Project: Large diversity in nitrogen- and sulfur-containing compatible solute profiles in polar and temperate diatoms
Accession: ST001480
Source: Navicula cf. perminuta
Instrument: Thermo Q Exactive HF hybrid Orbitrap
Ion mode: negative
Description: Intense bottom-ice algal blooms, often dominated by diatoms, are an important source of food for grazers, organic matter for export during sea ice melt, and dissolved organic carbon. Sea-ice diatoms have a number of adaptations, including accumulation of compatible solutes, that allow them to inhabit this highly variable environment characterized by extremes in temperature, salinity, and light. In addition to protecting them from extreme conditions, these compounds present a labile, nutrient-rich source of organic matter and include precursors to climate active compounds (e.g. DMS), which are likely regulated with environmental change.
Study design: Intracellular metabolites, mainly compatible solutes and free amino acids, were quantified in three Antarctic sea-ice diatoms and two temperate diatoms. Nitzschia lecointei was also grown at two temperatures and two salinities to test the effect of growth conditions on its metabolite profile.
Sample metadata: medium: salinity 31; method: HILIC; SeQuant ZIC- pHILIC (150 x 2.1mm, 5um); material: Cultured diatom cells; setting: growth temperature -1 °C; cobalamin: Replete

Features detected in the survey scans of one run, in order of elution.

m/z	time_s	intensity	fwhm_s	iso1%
114.935	389	6.0e5	44	-
220.767	389	1.2e5	6	-
133.051	390	6.8e5	4	-
123.055	390	5.9e5	5	-
111.055	390	5.8e5	5	-
134.035	390	5.7e5	4	-
150.066	390	5.1e5	4	-
118.040	390	4.9e5	4	-
86.024	390	4.0e5	6	-
107.024	390	3.8e5	5	-
114.019	390	2.0e5	5	-
137.940	390	8.9e4	11	-
75.008	391	3.4e5	35	-
330.885	391	1.9e5	23	-
101.060	391	1.6e5	48	-
325.185	393	1.6e5	66	-
227.201	393	1.3e5	13	-
115.039	393	1.1e5	9	-
184.822	394	5.9e5	37	-
162.840	394	4.1e5	33	-
169.849	394	1.9e5	58	-
233.932	394	1.4e5	28	-
459.865	395	1.7e5	23	-
160.842	396	7.3e5	37	-
158.844	396	4.4e5	29	-
473.862	396	2.2e5	29	-
207.898	396	1.8e5	35	-
223.894	396	1.6e5	28	-
218.896	396	1.5e5	26	-
179.056	396	1.3e5	27	-
457.867	397	2.8e5	17	-
475.860	397	2.1e5	9	-
471.864	397	1.9e5	12	-
205.901	398	4.2e5	33	-
252.884	398	1.8e5	21	-
392.820	398	1.8e5	16	-
332.883	398	1.8e5	18	-
339.904	398	1.2e5	24	-
206.163	398	1.2e5	8	-
254.882	398	1.7e5	21	-
221.896	399	2.8e5	27	-
346.880	399	1.3e5	15	-
390.821	399	9.8e4	11	-
305.679	400	5.3e5	69	-
455.869	400	1.7e5	28	-
61.036	400	1.7e5	6	-
302.682	400	1.2e5	11	-
68.013	401	2.0e5	8	-
124.051	401	1.7e5	8	-
304.680	401	1.3e5	15	-
264.737	401	9.4e4	7	-
179.844	402	2.0e5	54	-
283.637	402	1.0e5	11	-
60.957	403	3.0e5	26	-
60.979	404	2.7e5	7	-
171.138	404	2.3e5	5	-
112.998	404	1.4e5	35	-
307.677	404	1.3e5	14	-
61.115	405	4.4e5	12	-
203.902	405	2.1e5	30	-
227.201	405	1.2e5	5	-
61.017	406	4.7e5	10	-
167.851	406	1.9e5	28	-
100.984	406	1.5e5	13	-
110.035	407	1.7e5	8	-
107.024	407	1.3e5	6	-
348.878	407	1.2e5	19	-
91.029	408	5.8e5	7	-
82.040	408	4.4e5	10	-
145.051	408	3.3e5	10	-
65.013	408	3.2e5	5	-
163.062	408	2.7e5	4	-
105.045	408	2.4e5	15	-
136.051	408	1.9e5	6	-
159.067	408	1.7e5	8	-
61.009	408	1.5e5	7	-
144.056	408	1.4e5	7	-
61.027	409	2.6e5	10	-
213.074	409	2.1e5	7	-
157.051	409	1.9e5	4	-
227.445	409	1.4e5	14	-
171.067	410	2.1e5	6	-
181.842	412	2.0e5	71	-
392.820	412	1.5e5	12	-
219.898	412	1.4e5	30	-
311.169	412	1.5e5	29	-
60.869	414	5.0e5	4	-
256.910	414	2.0e5	9	-
239.988	414	1.6e5	18	-
179.056	415	1.1e5	9	-
258.908	416	1.6e5	20	-
146.024	416	8.7e4	11	-
82.029	418	3.4e5	7	-
111.055	418	1.9e5	9	-
157.051	419	7.1e5	5	-
118.040	419	7.0e5	8	-
121.051	419	7.0e5	5	-
133.051	419	6.6e5	4	-
134.035	419	5.5e5	7	-
148.051	419	4.6e5	4	-
123.055	419	4.5e5	7	-
92.024	419	4.0e5	9	-
150.066	419	3.1e5	11	-
122.035	419	2.8e5	6	-
124.051	419	2.2e5	7	-
95.024	419	1.9e5	11	-
61.115	420	5.3e5	28	-
95.979	420	4.2e5	159	-
60.979	421	2.9e5	8	-
61.027	422	2.8e5	13	-
227.441	423	2.2e5	30	-
60.973	423	1.5e5	9	-
61.017	424	5.7e5	12	-
366.090	424	1.5e5	20	-
143.107	425	1.7e5	6	-
227.202	425	1.2e5	17	-
115.039	425	1.0e5	7	-
154.966	427	1.4e5	6	-
339.904	427	1.3e5	12	-
91.029	428	7.3e5	5	-
123.055	428	3.4e5	4	-
136.051	428	2.8e5	7	-
138.066	428	2.6e5	15	-
313.007	428	2.4e5	37	-
306.678	428	1.2e5	21	-
61.027	429	3.4e5	20	-
61.036	429	3.1e5	35	-
155.036	429	1.3e5	12	-
439.054	430	1.4e5	96	-
302.683	430	1.1e5	13	-
114.935	430	3.9e5	12	-
158.000	430	2.3e5	19	-
214.080	431	2.5e5	51	-
254.927	431	1.7e5	13	-
304.680	431	1.3e5	11	-
176.983	432	3.6e5	24	-
61.004	432	3.0e5	28	-
299.685	432	2.4e5	38	-
87.044	432	1.6e5	49	-
101.060	432	1.5e5	20	-
63.999	432	1.4e5	4	-
283.638	432	9.6e4	9	-
164.035	432	8.8e4	7	-
96.008	433	1.7e5	12	-
112.998	434	1.2e5	40	-
60.947	435	3.6e5	15	-
60.957	435	3.1e5	32	-
257.734	435	2.9e5	18	-
227.443	435	1.9e5	35	-
311.169	435	1.7e5	4	-
60.979	436	2.6e5	31	-
159.067	436	1.5e5	6	-
82.040	437	5.3e5	9	-
82.029	437	4.0e5	12	-
65.013	437	3.0e5	4	-
81.045	437	2.4e5	11	-
110.035	437	2.0e5	33	-
111.055	437	2.0e5	14	-
124.051	437	1.0e5	9	-
224.763	438	1.5e5	6	-
261.729	438	1.4e5	8	-
60.869	439	4.6e5	16	-
123.901	439	1.6e5	34	-
163.062	439	1.5e5	13	-
227.438	439	1.4e5	9	-
95.024	439	1.3e5	16	-
346.872	439	1.2e5	12	-
61.005	440	2.2e5	6	-
115.075	440	1.5e5	35	-
259.732	441	3.0e5	14	-
72.992	442	1.2e5	19	-
241.986	444	2.7e5	16	-
132.899	444	1.3e5	59	-
311.169	444	1.1e5	23	-
227.201	444	1.0e5	23	-
61.017	445	4.1e5	12	-
239.988	445	2.3e5	17	-
115.039	445	9.4e4	6	-
60.979	446	2.7e5	29	-
213.784	446	2.2e5	18	-
178.815	446	2.1e5	29	-
60.869	447	4.1e5	14	-
74.024	447	1.2e5	8	-
114.935	448	3.9e5	54	-
161.064	448	2.8e5	20	-
61.027	448	2.4e5	23	-
186.078	448	1.2e5	16	-
91.021	448	8.7e4	10	-
148.952	449	9.7e4	12	-
160.842	450	2.0e5	20	-
171.138	450	1.1e5	42	-
215.781	451	1.6e5	15	-
136.891	452	6.5e5	71	-
89.023	452	1.2e5	13	-
158.844	452	1.1e5	14	-
135.894	453	2.9e5	58	-
258.908	453	2.3e5	21	-
214.081	454	1.6e5	33	-
95.024	454	1.3e5	13	-
161.045	454	9.6e4	13	-
